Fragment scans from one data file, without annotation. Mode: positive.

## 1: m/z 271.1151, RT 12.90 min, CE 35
254.1748[66]; 254.1381[48]; 254.0816[96]; 253.2160[68]; 253.1949[83]; 253.1587[57]
253.1442[236]; 253.1057[102]; 252.1595[72]; 249.0263[136]; 248.9005[173]; 248.0702[167]
248.0295[56]; 247.8705[64]; 247.0262[144]; 244.0963[212]; 243.1013[57]; 239.1485[96]
235.1325[90]; 230.8899[157]; 230.0597[62]; 229.0393[104]; 213.1121[57]; 212.1644[120]
197.0787[74]; 192.0346[55]; 191.0313[999]; 165.0909[61]

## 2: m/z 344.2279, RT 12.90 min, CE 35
328.2047[112]; 327.2011[999]; 326.1596[37]; 326.1033[27]; 321.0281[37]; 319.0136[22]
303.0179[41]; 302.9851[28]; 301.1256[257]; 301.1069[61]; 301.0032[28]; 298.1648[46]
287.1465[164]; 285.1337[46]; 265.0362[27]; 247.0254[25]; 169.0858[36]; 144.0655[39]

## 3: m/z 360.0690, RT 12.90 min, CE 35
342.1895[21]; 341.1858[101]; 341.1593[56]; 323.1742[48]; 323.1500[26]; 299.1730[47]
299.1512[24]; 283.1771[32]; 281.1614[33]; 255.1447[35]; 202.0519[23]; 200.0292[37]
199.0256[999]; 185.0440[130]; 185.0336[44]; 181.0143[102]; 181.0041[37]

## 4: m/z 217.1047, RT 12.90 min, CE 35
213.0070[192]; 212.9845[462]; 212.0005[209]; 208.0142[643]; 199.1480[95]; 199.1120[320]
199.0756[159]; 198.1127[135]; 194.9971[174]; 194.9826[953]; 194.0389[61]; 194.0022[201]
193.9900[514]; 190.0862[66]; 189.1275[183]; 189.1022[125]; 189.0911[184]; 180.1384[150]
176.9720[999]; 175.1117[102]; 175.0753[105]; 172.0757[180]; 171.1170[215]; 171.0805[65]
157.1012[130]; 155.0702[115]; 133.0648[56]; 126.0913[73]

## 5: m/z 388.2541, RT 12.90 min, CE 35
372.2432[216]; 372.2132[125]; 371.2098[999]; 329.0655[25]; 314.0752[96]; 314.0517[48]
293.1466[30]; 213.0791[22]; 191.1103[27]

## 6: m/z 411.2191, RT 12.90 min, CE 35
362.1959[23]; 325.0797[34]; 324.0768[47]; 324.0523[23]; 302.1744[21]; 235.1366[26]
235.1130[39]; 235.0998[38]; 235.0861[23]; 192.1253[179]; 192.1143[62]; 191.1110[999]

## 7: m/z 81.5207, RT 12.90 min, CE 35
79.0193[530]; 76.5165[179]; 70.0129[40]; 67.5104[149]; 56.9657[999]

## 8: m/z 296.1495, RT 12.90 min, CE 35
279.1249[41]; 239.1469[39]; 239.1314[37]; 238.0869[66]; 238.0714[51]; 237.0681[999]
192.1075[29]; 192.0962[26]; 153.0585[88]; 135.0473[75]

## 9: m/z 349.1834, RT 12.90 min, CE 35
349.1832[999]; 332.1509[40]; 332.1133[37]; 332.0764[487]; 331.1303[119]; 325.8725[22]
325.8542[20]; 320.9942[19]; 320.0552[121]; 314.0658[121]; 308.9628[45]; 307.0479[52]
305.1576[119]; 302.9844[33]; 269.0359[59]; 263.0577[429]; 262.0135[99]; 261.0534[74]
251.0226[24]; 248.0341[76]; 217.1335[19]; 199.9879[36]; 199.0209[21]; 182.0812[187]
174.0549[212]; 168.0654[56]; 146.0600[24]; 130.0649[53]

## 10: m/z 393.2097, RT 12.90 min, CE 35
393.2094[999]; 376.1385[26]; 364.0815[957]; 351.0736[299]; 350.0653[67]; 349.1831[35]
329.9330[29]; 313.1071[53]; 313.0853[65]; 307.0838[274]; 306.0397[307]; 292.0604[94]
290.0811[40]; 263.1504[68]; 263.0576[39]; 262.0131[27]; 248.0340[47]; 235.1553[35]
220.1080[72]; 218.1182[39]; 218.0799[55]; 218.0423[259]; 217.1419[107]; 217.0973[48]
217.0849[164]; 217.0475[68]; 216.1384[177]; 199.0213[36]

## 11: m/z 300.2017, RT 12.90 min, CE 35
298.0618[23]; 284.1786[94]; 283.1751[999]; 283.0826[22]; 276.8968[49]; 257.1033[81]
255.0661[24]; 138.0913[33]

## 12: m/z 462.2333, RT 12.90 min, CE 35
445.2429[505]; 445.2036[310]; 444.2002[571]; 444.1743[54]; 439.0013[60]; 438.9635[28]
420.9911[25]; 403.1739[414]; 403.1401[265]; 385.1628[234]; 385.1311[142]; 320.1443[96]
320.1202[22]; 287.2128[76]; 287.0959[43]; 286.2093[525]; 286.1891[266]; 262.0700[50]
261.0673[728]; 261.0497[356]; 243.0559[176]; 243.0402[84]; 228.1363[77]; 227.1331[999]
227.1188[429]; 159.0310[31]; 141.0202[68]

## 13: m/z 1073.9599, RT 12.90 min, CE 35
1059.5988[333]; 948.3860[282]; 929.4696[948]; 929.3500[730]; 928.9683[463]; 928.8486[999]
928.4670[733]; 928.3472[574]; 856.5006[654]; 856.3945[479]; 847.9352[395]; 847.8298[296]
783.9094[506]; 783.8169[361]; 783.4078[945]; 783.3152[713]; 782.9070[780]; 782.8136[559]
702.8767[739]; 702.7972[532]; 702.2957[807]; 701.7947[460]; 669.3416[428]; 669.2684[302]
657.2658[396]; 657.1954[279]; 600.3263[346]; 495.2019[387]

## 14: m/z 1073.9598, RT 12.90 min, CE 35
929.4691[285]; 929.3497[217]; 928.9683[484]; 928.8488[372]; 928.4658[351]; 928.3465[267]
856.5005[233]; 856.3954[168]; 847.9357[164]; 847.4329[148]; 783.9093[178]; 783.4075[397]
783.3150[297]; 782.9069[383]; 782.8133[267]; 702.8768[268]; 702.7976[196]; 702.3752[853]
702.2955[625]; 701.8733[999]; 701.7947[732]; 669.3415[225]; 669.2688[147]; 657.2656[215]
657.1955[137]; 600.3259[165]; 530.2918[155]; 495.2021[175]

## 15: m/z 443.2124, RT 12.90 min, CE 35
427.2171[42]; 425.1790[54]; 425.1438[73]; 398.2100[104]; 397.2065[999]; 385.2069[34]
383.1378[75]; 383.1010[41]; 368.1992[25]; 367.1960[233]; 363.0032[69]; 344.9925[164]
341.1803[81]; 339.2009[59]; 333.1927[32]; 323.1699[153]; 295.1750[28]; 279.1441[99]
275.0801[181]; 268.1905[357]; 267.1572[163]; 267.1213[161]; 257.9804[28]; 257.0694[64]
235.1176[220]; 207.1224[38]; 191.0913[62]; 147.0651[49]

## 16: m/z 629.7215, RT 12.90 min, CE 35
621.2167[281]; 620.7156[999]; 612.7115[46]; 612.2121[234]; 611.7102[404]; 607.7246[114]
607.2195[96]; 606.7178[191]; 599.7219[240]; 599.2221[668]; 598.7206[936]; 590.2171[87]
589.7156[132]; 585.2246[42]; 584.7232[53]; 548.1903[73]; 547.6904[275]; 547.1890[581]
533.6930[117]; 533.1916[216]; 525.6955[79]; 525.1939[160]; 511.1967[59]; 508.1873[53]
507.6862[110]; 453.2201[144]; 452.2184[58]; 451.2148[54]

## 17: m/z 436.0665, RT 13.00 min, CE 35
396.0168[81]; 395.0611[50]; 395.0238[87]; 394.9881[80]; 394.0588[404]; 394.0245[321]
393.9901[77]; 391.2081[69]; 377.0608[95]; 377.0242[54]; 376.0578[871]; 376.0195[352]
320.0650[103]; 320.0413[51]; 293.0377[181]; 293.0166[94]; 278.0524[58]; 276.0298[65]
275.0263[999]; 275.0071[502]; 260.0967[57]; 260.0411[48]; 233.0138[125]; 232.9991[58]
215.0025[124]; 214.9897[54]; 187.0064[166]; 186.9956[72]

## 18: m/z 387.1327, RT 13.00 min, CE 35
371.2403[124]; 371.2098[72]; 370.2284[28]; 370.1392[49]; 370.1093[26]; 369.2246[135]
369.1945[85]; 369.1348[439]; 351.2128[61]; 351.1851[33]; 327.1216[55]; 327.0971[34]
299.1252[22]; 254.0768[38]; 249.0546[143]; 232.0631[127]; 232.0481[58]; 231.0449[999]
214.0517[82]; 214.0386[34]; 211.1368[32]; 195.0369[149]; 195.0256[59]; 193.1264[38]

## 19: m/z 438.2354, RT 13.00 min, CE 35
438.2392[93]; 421.1474[52]; 420.2223[20]; 395.2482[133]; 394.2447[999]; 376.2340[23]
358.0962[93]; 341.0212[21]; 263.1510[96]; 263.1256[80]; 263.0900[86]; 262.1439[35]
262.1073[36]; 235.1553[20]; 220.1079[31]

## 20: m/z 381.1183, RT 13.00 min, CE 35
358.8915[23]; 206.0895[71]; 205.0862[999]

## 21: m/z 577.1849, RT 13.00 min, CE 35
535.1970[85]; 535.1455[54]; 533.1534[593]; 533.1013[78]; 475.1439[45]; 474.1405[232]
474.0969[156]; 473.1283[134]; 473.0847[88]; 472.1589[40]; 472.0812[108]; 402.1976[52]
402.1707[999]; 402.1361[129]; 357.1105[111]; 357.0816[61]; 342.1463[44]; 341.1427[406]
341.1164[230]; 299.1018[40]; 298.0985[342]; 298.0766[179]; 297.0858[64]; 296.0826[519]
296.0612[286]; 223.0949[39]; 179.0390[98]; 178.0256[559]

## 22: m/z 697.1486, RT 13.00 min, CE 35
521.1246[84]; 521.0750[71]; 361.0834[91]; 361.0552[53]; 360.0807[999]; 360.0517[571]

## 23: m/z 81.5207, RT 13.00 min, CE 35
79.0179[999]; 70.0127[448]; 61.0074[79]; 56.9649[119]

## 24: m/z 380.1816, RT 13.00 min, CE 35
366.0517[152]; 366.0226[93]; 363.1872[54]; 363.0643[247]; 363.0354[153]; 362.1830[266]
362.1540[127]; 349.0480[283]; 349.0207[159]; 283.1336[59]; 247.0325[80]; 231.0597[142]
216.1108[146]; 215.0942[318]; 213.0480[65]; 205.0888[334]; 205.0750[111]; 205.0513[61]
205.0405[50]; 204.1062[137]; 204.0942[62]; 204.0695[78]; 188.1149[153]; 187.1008[999]
175.1149[80]; 170.0840[62]; 166.0892[518]; 120.0823[102]

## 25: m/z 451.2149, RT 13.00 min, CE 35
394.0525[39]; 394.0386[40]; 393.1724[999]

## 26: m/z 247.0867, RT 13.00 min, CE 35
247.0865[883]; 230.0816[167]; 229.1587[61]; 229.1436[59]; 229.1228[173]; 229.0865[160]
229.0287[58]; 228.1229[170]; 224.0231[60]; 224.0001[185]; 222.9926[78]; 222.0187[161]
220.0954[135]; 220.0758[190]; 219.1123[131]; 219.0917[999]; 218.0832[82]; 206.0121[85]
205.9891[87]; 204.9821[102]; 202.0863[147]; 201.0912[96]; 136.0757[383]; 130.0498[84]
130.0288[405]; 129.0659[332]; 115.0501[57]; 84.0444[62]

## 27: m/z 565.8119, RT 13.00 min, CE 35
557.3003[238]; 557.1955[183]; 556.8057[109]; 556.6960[500]; 556.1941[999]; 547.1884[79]
543.2770[112]; 535.1998[91]; 534.7005[129]; 534.1991[163]; 501.3142[116]; 500.2869[260]
499.7849[648]; 491.2796[81]; 490.7793[186]; 486.2892[69]; 485.7886[177]; 473.2630[304]
472.7614[689]; 468.9144[57]; 443.7446[113]; 443.2429[253]; 415.2185[77]; 389.2289[45]
345.2127[113]; 300.1918[93]; 246.1450[216]; 187.1074[49]

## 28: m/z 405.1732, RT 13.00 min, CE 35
387.1623[107]; 387.1049[32]; 348.1710[27]; 347.1675[279]; 319.1364[22]; 306.9205[46]
301.1255[29]; 292.0903[64]; 230.1442[71]; 229.1411[999]; 229.0838[47]; 229.0482[30]

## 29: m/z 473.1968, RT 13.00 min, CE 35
455.2040[187]; 455.1630[55]; 453.2088[86]; 453.1680[55]; 429.2117[999]; 429.1870[129]
411.2374[95]; 411.2026[57]; 383.2412[41]; 372.1810[48]; 371.1479[494]; 369.1620[43]
327.1492[90]; 327.1244[50]; 309.1376[135]; 309.1150[73]; 287.1547[127]; 287.1343[64]
281.1050[40]; 243.1263[105]; 243.1105[49]; 237.0767[83]; 237.0615[37]; 235.1232[43]
221.0811[76]; 195.0643[222]; 193.0486[59]; 151.0365[88]

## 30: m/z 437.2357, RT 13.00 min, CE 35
437.2353[999]; 420.1272[20]; 419.2213[50]; 419.1354[75]; 409.1620[13]; 394.2446[624]
358.0958[97]; 357.1311[36]; 356.7994[68]; 341.0209[18]; 322.0132[41]; 303.1198[15]
298.2010[34]; 263.1501[86]; 262.1434[56]; 262.1077[93]; 261.1601[36]; 261.1465[35]
261.1239[57]; 261.1096[433]; 261.0742[183]; 260.1276[38]; 235.1554[13]; 220.1077[36]
